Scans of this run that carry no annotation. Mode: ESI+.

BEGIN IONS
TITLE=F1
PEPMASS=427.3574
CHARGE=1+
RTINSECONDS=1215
203.1631 100
139.1060 30
185.1411 27
165.0421 21
71.0660 16
121.1531 12
57.0171 11
69.0930 5
81.1111 5
149.1090 4
END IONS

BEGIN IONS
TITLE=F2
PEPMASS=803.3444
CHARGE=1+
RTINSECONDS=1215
283.2820 100
183.9890 100
282.3050 91
265.3060 9
308.3790 9
621.4540 8
283.9480 8
238.2611 7
86.0940 6
414.1160 6
END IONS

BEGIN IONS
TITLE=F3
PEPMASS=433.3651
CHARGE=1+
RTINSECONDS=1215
119.0891 100
120.0630 56
377.2200 44
167.1240 38
149.0331 38
135.0000 37
321.0840 27
71.0151 24
85.0590 22
57.0231 21
END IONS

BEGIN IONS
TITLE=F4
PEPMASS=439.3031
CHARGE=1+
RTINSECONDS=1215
379.3420 100
383.2090 85
56.9900 17
95.0960 17
421.3930 16
233.1980 15
327.1020 12
81.0921 11
123.0880 11
120.9501 11
END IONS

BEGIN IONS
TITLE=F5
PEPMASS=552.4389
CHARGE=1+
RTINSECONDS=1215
104.0321 100
239.0600 72
221.0101 57
241.0680 43
227.0000 35
223.0540 33
297.1171 31
240.0900 31
300.9910 30
224.9500 30
END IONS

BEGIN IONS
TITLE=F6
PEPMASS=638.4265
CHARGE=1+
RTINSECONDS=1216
161.0690 100
582.3181 91
536.3790 62
239.1980 26
526.1830 25
301.0520 22
84.9800 11
184.0551 11
535.4431 10
283.1151 10
END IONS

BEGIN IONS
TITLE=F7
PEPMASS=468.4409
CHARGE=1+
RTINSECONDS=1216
368.3910 100
340.3040 74
311.3281 37
123.1360 31
283.3070 30
184.0490 28
104.0840 18
328.3700 16
89.0610 16
133.0540 14
END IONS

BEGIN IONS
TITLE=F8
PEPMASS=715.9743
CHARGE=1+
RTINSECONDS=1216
426.8640 100
468.8640 97
384.7600 85
578.9390 72
514.9180 68
510.9380 65
542.8500 52
606.1380 45
356.7100 42
564.8240 34
END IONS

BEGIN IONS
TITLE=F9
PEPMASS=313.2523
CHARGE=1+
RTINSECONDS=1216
91.0321 100
148.9391 48
56.9921 4
225.0260 3
99.0810 2
241.1151 2
71.0431 1
END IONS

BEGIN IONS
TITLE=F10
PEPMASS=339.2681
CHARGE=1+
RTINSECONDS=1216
283.1670 100
57.0001 56
97.0970 55
83.0210 51
69.0340 49
304.2621 32
81.0601 32
71.0670 31
111.0611 28
121.0250 25
END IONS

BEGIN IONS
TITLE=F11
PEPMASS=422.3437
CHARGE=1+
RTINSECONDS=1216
367.2650 100
156.0780 45
405.3260 42
109.0911 41
71.0171 26
157.1530 22
138.0730 20
89.0661 19
83.0080 18
80.9280 15
END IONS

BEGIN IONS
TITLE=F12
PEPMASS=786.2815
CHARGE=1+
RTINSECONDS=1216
184.0831 100
112.0380 19
265.2440 16
266.0770 14
95.0710 14
185.0650 12
123.1350 9
80.9750 9
309.2531 8
83.0620 8
END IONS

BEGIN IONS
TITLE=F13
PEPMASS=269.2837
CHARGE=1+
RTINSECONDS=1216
99.0851 100
54.9540 31
57.0270 18
69.0331 17
82.9850 13
97.0560 10
213.0871 8
71.0480 6
123.1501 6
109.0780 5
END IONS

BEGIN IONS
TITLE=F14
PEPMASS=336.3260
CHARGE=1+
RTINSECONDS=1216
80.9910 100
95.0230 79
97.1021 75
319.2171 74
83.0780 64
56.9830 60
123.0820 59
149.0930 51
69.0410 45
107.0201 45
END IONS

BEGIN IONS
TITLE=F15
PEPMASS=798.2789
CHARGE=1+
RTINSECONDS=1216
184.0860 100
780.1780 5
277.2960 4
380.1811 3
368.3460 3
441.2920 3
125.0390 3
571.7850 3
442.3271 2
87.0761 2
END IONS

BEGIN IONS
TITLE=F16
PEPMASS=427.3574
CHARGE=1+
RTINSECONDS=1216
203.1190 100
204.0791 62
165.0320 43
139.1461 32
185.1210 25
166.0240 23
71.0261 20
186.1850 17
57.0401 15
140.1651 14
END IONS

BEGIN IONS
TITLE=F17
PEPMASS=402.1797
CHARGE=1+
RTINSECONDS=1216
347.2021 100
225.9901 50
225.0330 47
296.1591 40
99.0530 39
346.2600 31
240.0020 31
222.0650 29
291.0970 28
171.1680 20
END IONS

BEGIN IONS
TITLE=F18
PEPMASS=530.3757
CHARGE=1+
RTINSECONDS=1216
514.4100 100
458.3000 73
457.2840 10
184.0840 8
104.0950 6
513.3251 6
119.1300 4
105.1401 3
402.2200 3
125.1240 3
END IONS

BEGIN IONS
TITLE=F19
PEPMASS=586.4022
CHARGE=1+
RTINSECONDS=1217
513.4080 100
457.2921 95
74.0551 59
401.3120 6
102.1030 1
END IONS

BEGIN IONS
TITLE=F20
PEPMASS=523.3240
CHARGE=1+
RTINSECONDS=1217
184.0400 100
104.0981 73
463.2680 70
505.3570 29
185.0100 27
102.1191 18
105.1291 17
365.3300 14
403.0950 10
381.1700 9
END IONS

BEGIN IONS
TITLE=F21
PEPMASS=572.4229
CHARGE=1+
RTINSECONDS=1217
513.3580 100
457.3290 91
60.0370 21
443.2380 7
59.0270 6
401.2740 6
183.9810 5
299.2690 4
499.3201 4
554.4040 3
END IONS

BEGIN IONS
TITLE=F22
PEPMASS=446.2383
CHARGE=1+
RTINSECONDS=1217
360.0130 100
99.0201 90
359.0790 33
72.9691 21
203.1290 21
91.0710 19
149.0500 17
102.0600 14
204.0540 14
341.9010 13
END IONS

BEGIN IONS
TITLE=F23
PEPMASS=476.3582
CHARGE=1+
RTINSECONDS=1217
239.0820 100
224.9630 90
299.0861 87
295.1570 82
369.1541 75
221.1140 68
149.0540 52
166.9550 47
381.2921 27
354.9521 14
END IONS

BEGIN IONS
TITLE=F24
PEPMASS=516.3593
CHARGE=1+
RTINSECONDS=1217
460.3240 100
459.4140 33
102.0810 16
404.2810 13
403.2900 12
443.2671 6
119.0530 5
458.4070 4
499.3530 3
350.2621 3
END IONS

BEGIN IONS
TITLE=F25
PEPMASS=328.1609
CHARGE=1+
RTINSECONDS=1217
239.0040 100
328.1581 99
221.0390 85
224.8050 27
98.9400 14
91.0310 13
225.1311 10
72.9300 8
201.0961 8
95.0530 7
END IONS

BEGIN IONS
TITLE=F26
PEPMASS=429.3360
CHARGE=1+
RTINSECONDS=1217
429.3330 100
358.9190 94
203.0730 55
167.0420 51
164.9801 48
203.9830 42
205.0970 37
166.0401 31
72.9911 21
341.1270 21
END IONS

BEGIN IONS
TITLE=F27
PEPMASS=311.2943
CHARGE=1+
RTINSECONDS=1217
239.0551 100
311.2921 82
221.0961 80
225.0210 36
72.9291 22
56.9510 19
91.0191 16
69.0500 14
83.0360 9
85.0300 7
END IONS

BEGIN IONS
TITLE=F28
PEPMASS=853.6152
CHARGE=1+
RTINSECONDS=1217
184.0260 100
216.0780 44
640.4490 39
148.9020 29
441.1330 24
123.1010 18
442.3980 15
424.4020 14
436.4330 12
274.9111 12
END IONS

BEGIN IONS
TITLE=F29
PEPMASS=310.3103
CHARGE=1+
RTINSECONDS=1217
101.0730 100
58.9661 68
56.9520 50
97.0221 43
69.0420 33
81.0700 33
83.0550 32
95.1030 28
60.0031 20
109.0920 20
END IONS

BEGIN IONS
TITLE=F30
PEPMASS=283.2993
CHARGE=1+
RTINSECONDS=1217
142.0430 100
88.0561 36
54.9660 12
56.9721 3
69.0240 3
97.0461 3
83.0710 3
71.0820 2
111.0710 1
95.1001 1
END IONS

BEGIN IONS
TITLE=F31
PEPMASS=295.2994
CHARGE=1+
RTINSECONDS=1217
225.0461 100
91.0551 24
73.0581 22
227.0031 15
56.9810 11
109.1150 4
221.1770 4
95.0090 3
123.1230 3
97.0541 3
END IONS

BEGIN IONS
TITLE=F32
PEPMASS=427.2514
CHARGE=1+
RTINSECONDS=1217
203.1111 100
165.0220 54
139.1010 28
185.1071 26
71.0551 14
121.1581 11
69.0261 11
57.0501 10
205.1351 9
97.1271 6
END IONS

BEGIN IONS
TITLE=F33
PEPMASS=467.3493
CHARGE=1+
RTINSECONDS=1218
340.3091 100
368.3061 89
311.2760 29
122.9840 23
283.1420 22
133.1581 18
183.9640 16
328.1541 11
89.0691 10
85.0161 10
END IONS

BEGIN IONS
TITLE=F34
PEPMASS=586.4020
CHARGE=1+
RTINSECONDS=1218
514.3961 100
458.2940 89
74.0260 60
457.2461 32
513.4230 20
75.0150 10
531.5080 4
402.4860 3
457.6780 3
441.2930 3
END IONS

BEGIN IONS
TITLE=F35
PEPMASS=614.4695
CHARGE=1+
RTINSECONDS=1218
103.1180 100
104.1050 32
459.2790 25
458.3480 18
514.4880 18
515.2560 15
457.2541 12
142.1580 11
515.6080 11
356.7900 11
END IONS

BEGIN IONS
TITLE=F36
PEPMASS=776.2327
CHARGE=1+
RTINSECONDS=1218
355.1360 100
183.9780 54
359.0331 52
510.8420 45
299.0650 39
468.8580 28
542.8030 25
579.0840 22
371.1590 21
606.0180 20
END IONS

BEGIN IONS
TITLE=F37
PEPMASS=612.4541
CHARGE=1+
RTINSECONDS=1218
100.0061 100
513.4530 66
457.3010 58
368.4020 36
354.9831 14
83.0540 12
357.0240 12
419.2931 7
223.0300 6
400.9820 5
END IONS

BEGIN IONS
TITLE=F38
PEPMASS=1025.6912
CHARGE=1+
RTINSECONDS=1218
457.3191 100
513.4630 58
401.2061 11
457.8391 5
345.1220 2
456.8031 1
END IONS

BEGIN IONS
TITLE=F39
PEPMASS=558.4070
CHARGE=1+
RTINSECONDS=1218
513.4091 100
457.3550 78
502.3170 7
401.1941 5
411.4840 5
456.9630 4
446.2420 4
523.5480 4
397.2970 3
102.1080 2
END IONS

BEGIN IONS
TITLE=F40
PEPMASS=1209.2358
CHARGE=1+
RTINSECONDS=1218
210.1461 100
126.1610 15
140.1310 13
227.1900 13
154.0630 10
112.1001 8
731.0870 7
271.2310 6
253.1030 5
193.2070 3
END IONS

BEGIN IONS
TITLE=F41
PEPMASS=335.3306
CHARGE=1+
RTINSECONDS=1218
148.9891 100
111.1480 67
56.9831 53
81.0181 47
109.0530 42
317.3460 40
97.1060 34
95.0351 29
251.0571 29
85.0910 28
END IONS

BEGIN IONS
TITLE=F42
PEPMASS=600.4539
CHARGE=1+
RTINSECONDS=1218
88.0881 100
102.0431 15
90.1140 15
543.2700 7
513.5430 6
515.3860 6
514.3450 5
458.4341 5
584.5760 5
459.2450 4
END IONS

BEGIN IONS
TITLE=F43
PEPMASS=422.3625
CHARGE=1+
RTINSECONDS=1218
156.1301 100
138.0570 39
71.0720 10
148.9190 6
56.9540 6
150.9850 4
110.1240 4
72.0881 3
149.9781 3
89.0301 2
END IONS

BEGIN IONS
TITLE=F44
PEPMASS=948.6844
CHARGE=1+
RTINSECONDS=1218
513.3381 100
457.2501 48
536.2960 39
535.2811 33
401.1550 13
794.5730 9
547.9890 8
905.5790 7
521.3730 7
289.2550 7
END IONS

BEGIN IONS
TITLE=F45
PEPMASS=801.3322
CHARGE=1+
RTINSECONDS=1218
328.2840 100
184.0360 100
267.2101 49
97.1320 35
784.4030 30
109.0500 30
81.0390 25
185.1210 20
70.9550 18
83.0080 17
END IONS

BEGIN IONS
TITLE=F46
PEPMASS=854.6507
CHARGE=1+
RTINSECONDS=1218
184.0721 100
441.2740 40
437.1690 39
85.0800 31
442.0251 25
640.4551 22
149.0790 21
427.1650 19
443.2841 17
185.1010 15
END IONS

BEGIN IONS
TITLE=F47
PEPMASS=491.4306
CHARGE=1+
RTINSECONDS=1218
89.0480 100
133.0201 53
71.0220 28
85.0870 24
473.4050 18
56.9390 16
239.1690 12
177.0880 10
435.3060 8
99.1000 8
END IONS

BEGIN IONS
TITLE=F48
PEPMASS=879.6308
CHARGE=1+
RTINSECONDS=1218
464.4240 100
184.0171 45
365.3701 32
535.4700 31
222.1591 16
81.0321 15
198.1580 15
367.3500 12
215.9731 11
461.4610 10
END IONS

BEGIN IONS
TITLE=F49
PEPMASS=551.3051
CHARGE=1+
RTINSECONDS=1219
239.1040 100
240.0780 71
221.0901 53
225.0040 51
492.3420 47
222.0721 46
370.0891 41
300.0500 37
226.0830 37
299.0260 33
END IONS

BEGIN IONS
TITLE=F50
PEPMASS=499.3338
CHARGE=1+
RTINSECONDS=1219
443.3030 100
387.1980 81
331.1201 9
442.8340 2
END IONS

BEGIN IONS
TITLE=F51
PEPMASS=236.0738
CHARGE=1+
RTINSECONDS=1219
218.9830 100
140.9321 49
95.0220 46
180.1040 25
103.9730 11
104.9960 11
76.9590 7
58.0030 7
55.9341 7
133.1361 6
END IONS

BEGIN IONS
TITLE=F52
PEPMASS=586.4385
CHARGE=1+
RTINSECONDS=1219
514.3760 100
458.2310 68
74.0421 54
457.2931 34
88.1110 21
513.4220 18
250.1850 15
531.3950 5
569.4590 4
402.3600 4
END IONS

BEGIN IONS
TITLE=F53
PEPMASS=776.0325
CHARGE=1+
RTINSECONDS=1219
355.0680 100
510.9500 71
514.8880 43
578.9561 39
606.0430 34
716.0850 34
468.9991 30
384.7440 29
298.9940 28
358.9730 28
END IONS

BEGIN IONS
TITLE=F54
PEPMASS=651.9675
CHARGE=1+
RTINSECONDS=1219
552.0441 100
584.0250 44
467.9160 42
509.9441 38
425.8140 34
524.8290 22
482.8541 20
557.0830 17
399.7210 16
513.9920 9
END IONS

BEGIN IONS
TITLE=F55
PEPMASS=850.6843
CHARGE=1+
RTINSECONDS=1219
457.3630 100
513.3540 77
184.0400 21
401.1210 7
514.2911 4
490.4281 3
85.9660 3
511.2220 3
394.3370 3
668.0000 3
END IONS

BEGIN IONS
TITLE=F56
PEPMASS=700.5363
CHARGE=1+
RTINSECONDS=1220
604.6230 100
227.0511 22
399.2900 22
340.2931 21
339.3130 15
495.4320 14
184.1010 13
511.3990 12
381.2650 11
239.0780 11
END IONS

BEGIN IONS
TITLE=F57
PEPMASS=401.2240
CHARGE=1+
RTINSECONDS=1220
345.2460 100
289.1211 36
56.9880 5
137.0650 1
383.3250 1
END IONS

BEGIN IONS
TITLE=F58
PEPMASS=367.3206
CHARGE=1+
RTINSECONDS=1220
111.0390 100
100.9920 91
197.0891 86
56.9781 36
129.0580 35
311.2470 28
83.1040 25
349.2080 23
54.9071 20
71.0640 20
END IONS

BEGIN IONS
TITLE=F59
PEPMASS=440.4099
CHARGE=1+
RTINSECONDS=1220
340.3430 100
283.2780 22
300.3330 21
127.1680 16
102.0630 14
380.2711 13
370.8270 10
384.2201 10
85.0040 10
81.1040 7
END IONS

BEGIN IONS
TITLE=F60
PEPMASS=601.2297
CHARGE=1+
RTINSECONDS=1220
458.2650 100
514.4400 80
201.1450 59
583.4900 38
133.0000 33
452.7760 32
441.6710 31
442.3130 27
315.1880 27
182.0180 26
END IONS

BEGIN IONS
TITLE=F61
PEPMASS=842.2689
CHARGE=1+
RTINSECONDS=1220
184.0710 100
600.1080 54
286.3250 53
286.0120 42
630.0850 37
754.2731 31
782.4410 26
824.2870 24
800.0931 24
441.4050 22
END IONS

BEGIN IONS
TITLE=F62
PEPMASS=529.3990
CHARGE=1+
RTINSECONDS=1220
184.0211 100
104.1320 76
511.4480 21
86.0651 5
346.3600 3
258.1780 3
102.1310 2
452.3310 2
59.9660 1
185.0390 1
END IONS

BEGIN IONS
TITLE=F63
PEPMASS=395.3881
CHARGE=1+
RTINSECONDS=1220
71.0720 100
56.9630 85
97.1000 69
82.9981 60
69.0170 59
85.0291 56
95.0800 54
81.0290 53
109.0830 49
121.0611 46
END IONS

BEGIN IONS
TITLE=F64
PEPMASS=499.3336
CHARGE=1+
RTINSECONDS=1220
444.2480 100
388.2461 62
387.1890 26
74.0120 17
443.2371 14
332.1251 6
331.1950 5
102.0761 3
214.9760 2
314.3871 2
END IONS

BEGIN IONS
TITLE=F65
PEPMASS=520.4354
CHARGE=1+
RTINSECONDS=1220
102.1350 100
184.0531 79
104.0620 48
447.2961 15
391.2411 11
502.3921 9
85.1111 9
503.3080 9
86.1060 5
159.0341 3
END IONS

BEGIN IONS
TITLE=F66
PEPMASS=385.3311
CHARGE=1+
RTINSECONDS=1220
226.0910 100
225.1770 99
111.0971 88
101.0400 82
115.1140 80
240.0230 59
129.0300 58
73.0360 49
222.0690 46
221.0421 38
END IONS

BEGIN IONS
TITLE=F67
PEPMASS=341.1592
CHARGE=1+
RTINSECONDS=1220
73.0161 100
98.9911 100
91.1111 89
325.0121 38
57.0580 33
54.9800 23
71.0480 22
95.1240 21
85.0540 15
72.0910 14
END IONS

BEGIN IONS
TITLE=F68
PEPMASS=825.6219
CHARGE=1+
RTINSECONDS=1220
441.3120 100
407.3260 46
183.9600 42
413.2271 9
185.0080 7
642.5261 3
638.3200 3
434.2231 3
440.9010 2
218.1400 2
END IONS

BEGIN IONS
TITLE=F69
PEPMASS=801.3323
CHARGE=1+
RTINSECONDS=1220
184.0570 100
280.2280 12
306.2130 11
329.3170 11
324.2061 11
95.0830 10
263.3141 10
123.1170 8
124.0960 7
281.1860 7
END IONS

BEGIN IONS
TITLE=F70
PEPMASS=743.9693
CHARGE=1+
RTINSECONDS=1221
620.8010 100
538.9090 91
496.7690 47
454.7900 45
489.8511 40
511.7820 33
413.0891 30
484.0691 23
400.7400 22
578.8570 21
END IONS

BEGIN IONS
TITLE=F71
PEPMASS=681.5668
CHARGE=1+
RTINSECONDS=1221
603.5320 100
381.3130 95
339.3290 81
265.2880 36
441.2320 20
95.0330 18
149.0190 15
135.0010 15
97.0930 13
184.0680 11
END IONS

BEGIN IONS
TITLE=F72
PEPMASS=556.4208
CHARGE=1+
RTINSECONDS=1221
283.2910 100
274.1071 50
124.1281 50
356.3340 42
242.0910 28
123.0441 13
118.0701 11
100.0110 6
338.2191 5
138.1181 5
END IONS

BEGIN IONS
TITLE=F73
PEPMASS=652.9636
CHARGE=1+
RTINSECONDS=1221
553.9661 100
637.3121 54
511.8750 49
469.8841 42
385.7660 30
581.3300 27
585.9540 22
526.8110 20
427.8290 20
581.0031 19
END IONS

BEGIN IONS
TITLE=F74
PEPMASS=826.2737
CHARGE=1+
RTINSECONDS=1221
184.0961 100
442.2751 19
441.2180 12
148.8771 9
407.4771 6
808.2720 5
86.0780 4
408.2560 4
85.0871 3
556.1680 3
END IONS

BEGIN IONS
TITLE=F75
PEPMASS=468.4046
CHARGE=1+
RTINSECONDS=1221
340.3600 100
368.4010 69
123.0931 29
283.3040 24
184.1720 20
450.2921 16
104.0721 15
412.2900 13
433.4090 13
133.0950 11
END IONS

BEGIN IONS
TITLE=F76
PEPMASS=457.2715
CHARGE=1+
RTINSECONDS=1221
402.2320 100
127.0451 46
180.9780 28
203.1001 22
199.0311 15
308.2710 15
346.0580 12
109.0860 12
401.2220 11
346.3721 11
END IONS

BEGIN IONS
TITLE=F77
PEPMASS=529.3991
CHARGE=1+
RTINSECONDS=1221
184.0440 100
513.3810 55
457.3260 44
512.4301 26
185.0690 24
105.1030 18
88.0770 17
86.0360 5
495.4130 2
418.1851 2
END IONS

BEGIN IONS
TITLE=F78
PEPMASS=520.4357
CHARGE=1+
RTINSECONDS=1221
184.1270 100
104.0950 59
185.0101 28
503.3621 22
105.0960 17
85.0110 13
504.3730 10
392.3090 9
83.0040 8
86.1100 7
END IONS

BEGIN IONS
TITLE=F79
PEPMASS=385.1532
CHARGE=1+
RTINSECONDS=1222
331.1880 100
227.0680 44
274.9930 35
225.0780 31
241.1451 18
301.0130 15
222.9780 14
226.0270 13
167.0730 12
56.9570 11
END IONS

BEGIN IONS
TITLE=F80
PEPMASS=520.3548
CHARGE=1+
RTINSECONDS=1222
184.0741 100
102.0841 95
104.1261 66
502.3151 15
447.3290 9
391.1681 9
85.1131 8
503.4290 6
86.0380 6
383.3340 4
END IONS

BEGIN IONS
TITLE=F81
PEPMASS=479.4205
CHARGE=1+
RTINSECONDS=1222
142.1181 100
423.2401 7
123.1300 5
60.0210 4
372.0690 4
202.1910 4
241.0230 4
85.0130 3
240.0660 3
149.0020 3
END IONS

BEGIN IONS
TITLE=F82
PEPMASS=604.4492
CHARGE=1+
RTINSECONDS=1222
266.1080 100
95.0500 85
83.0670 76
265.3290 71
81.0770 66
267.1700 58
111.0920 45
97.0520 43
69.0240 40
586.5120 40
END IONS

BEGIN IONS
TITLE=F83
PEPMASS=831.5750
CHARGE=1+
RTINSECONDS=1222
184.0721 100
414.2940 62
413.3091 57
441.3800 57
355.0330 52
442.3240 50
298.9861 34
358.9370 15
185.1141 14
239.0691 12
END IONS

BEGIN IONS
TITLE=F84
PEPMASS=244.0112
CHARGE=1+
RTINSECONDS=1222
83.0390 100
55.0060 71
73.0000 31
159.9510 17
216.1010 7
85.0311 6
56.9720 5
226.0990 5
112.0061 5
169.9500 5
END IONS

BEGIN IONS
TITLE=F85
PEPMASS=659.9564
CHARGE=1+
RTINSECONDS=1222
493.9100 100
508.7580 88
617.8290 83
535.9510 80
466.7810 67
409.8200 64
451.4890 45
285.1950 36
123.1080 28
410.2340 23
END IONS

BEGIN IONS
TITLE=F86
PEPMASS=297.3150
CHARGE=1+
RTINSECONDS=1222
226.9960 100
56.9530 47
224.9990 44
283.0301 38
69.0301 29
73.0010 26
91.0501 23
81.0751 22
83.0331 21
226.0200 21
END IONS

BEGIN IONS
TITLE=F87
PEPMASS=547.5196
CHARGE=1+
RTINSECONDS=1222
210.2471 100
227.1870 36
547.5151 19
530.5250 9
529.4031 2
209.8321 2
104.0990 2
530.2031 2
210.7921 1
209.1451 1
END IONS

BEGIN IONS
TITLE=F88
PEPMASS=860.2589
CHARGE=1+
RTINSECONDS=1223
282.2241 100
442.2800 87
441.2730 83
109.0560 17
127.1530 9
239.1680 9
123.1140 8
442.7770 5
184.1470 5
315.2150 5
END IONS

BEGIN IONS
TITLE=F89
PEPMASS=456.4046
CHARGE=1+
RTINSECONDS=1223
142.0981 100
174.1501 67
283.2701 54
356.2990 16
100.0820 6
118.1040 5
316.3810 5
78.0340 4
123.0700 3
74.0251 2
END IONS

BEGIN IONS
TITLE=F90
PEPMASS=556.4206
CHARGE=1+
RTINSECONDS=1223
501.3370 100
284.2831 92
445.2510 88
124.0380 66
283.2610 63
274.0551 50
339.3390 40
275.1270 33
242.1021 29
357.2321 25
END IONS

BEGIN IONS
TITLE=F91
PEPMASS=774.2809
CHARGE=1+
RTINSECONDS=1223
311.2870 100
184.0180 82
509.7690 20
185.1070 13
81.1131 12
268.2330 12
155.0160 12
95.0620 11
240.1470 11
155.9891 11
END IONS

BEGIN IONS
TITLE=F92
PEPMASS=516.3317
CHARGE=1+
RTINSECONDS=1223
74.0191 100
460.3210 11
443.3480 9
119.0891 9
499.3480 5
85.1151 4
404.2290 3
88.0950 2
55.9700 2
134.9901 2
END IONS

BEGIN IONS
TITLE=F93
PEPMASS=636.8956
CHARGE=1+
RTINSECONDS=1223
554.9681 100
581.1780 90
470.8340 57
525.0980 57
512.7440 52
484.8931 50
538.9190 48
443.6780 43
429.0160 38
469.8770 32
END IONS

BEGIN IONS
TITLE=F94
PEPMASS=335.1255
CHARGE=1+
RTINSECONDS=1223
148.9820 100
95.0301 62
81.0140 55
85.0640 50
109.0990 40
135.0511 39
121.1130 38
57.0110 31
97.1051 28
251.0590 27
END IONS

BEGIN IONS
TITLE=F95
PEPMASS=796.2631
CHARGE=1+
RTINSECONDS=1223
183.9830 100
102.0761 17
613.4860 16
127.9530 9
658.1420 8
468.8360 7
446.3310 6
653.2670 6
240.1410 5
678.0251 5
END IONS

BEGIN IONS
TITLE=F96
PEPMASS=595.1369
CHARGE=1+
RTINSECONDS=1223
299.0070 100
355.0291 57
223.0470 17
281.0730 16
297.0500 9
284.9490 7
224.9820 6
283.0251 4
91.0920 3
577.3990 3
END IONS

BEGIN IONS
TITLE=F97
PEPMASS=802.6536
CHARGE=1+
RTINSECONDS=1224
465.3781 100
184.0860 14
383.4001 13
405.2910 11
360.3181 6
180.9850 2
184.9681 1
END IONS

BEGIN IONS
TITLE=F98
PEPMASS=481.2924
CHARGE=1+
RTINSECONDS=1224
421.3550 100
142.1640 72
143.0380 55
143.9920 16
365.2310 12
88.0080 10
425.2290 9
89.0740 8
57.0291 7
123.0761 7
END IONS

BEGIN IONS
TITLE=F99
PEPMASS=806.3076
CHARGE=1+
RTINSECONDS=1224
184.0150 100
81.0380 52
490.1640 38
95.1260 25
123.0360 23
83.0470 14
623.5570 12
310.1150 10
97.0551 10
109.0560 9
END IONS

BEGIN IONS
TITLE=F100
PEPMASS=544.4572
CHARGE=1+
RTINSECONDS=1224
184.0470 100
104.1131 69
85.0970 36
485.2870 15
100.1000 12
442.3281 8
526.1501 8
526.5420 7
86.1170 6
203.0571 5
END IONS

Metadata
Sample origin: Homo sapiens
Mass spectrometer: Orbitrap Eclipse
Preparation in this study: NIST SRM 1950 plasma lipid extract, capillary nanoLC, nanoelectrospray, Orbitrap Eclipse; data-dependent MS/MS acquired in Orbitrap or linear ion trap.
Method: MS/MS in quadrupole linear ion trap
Material: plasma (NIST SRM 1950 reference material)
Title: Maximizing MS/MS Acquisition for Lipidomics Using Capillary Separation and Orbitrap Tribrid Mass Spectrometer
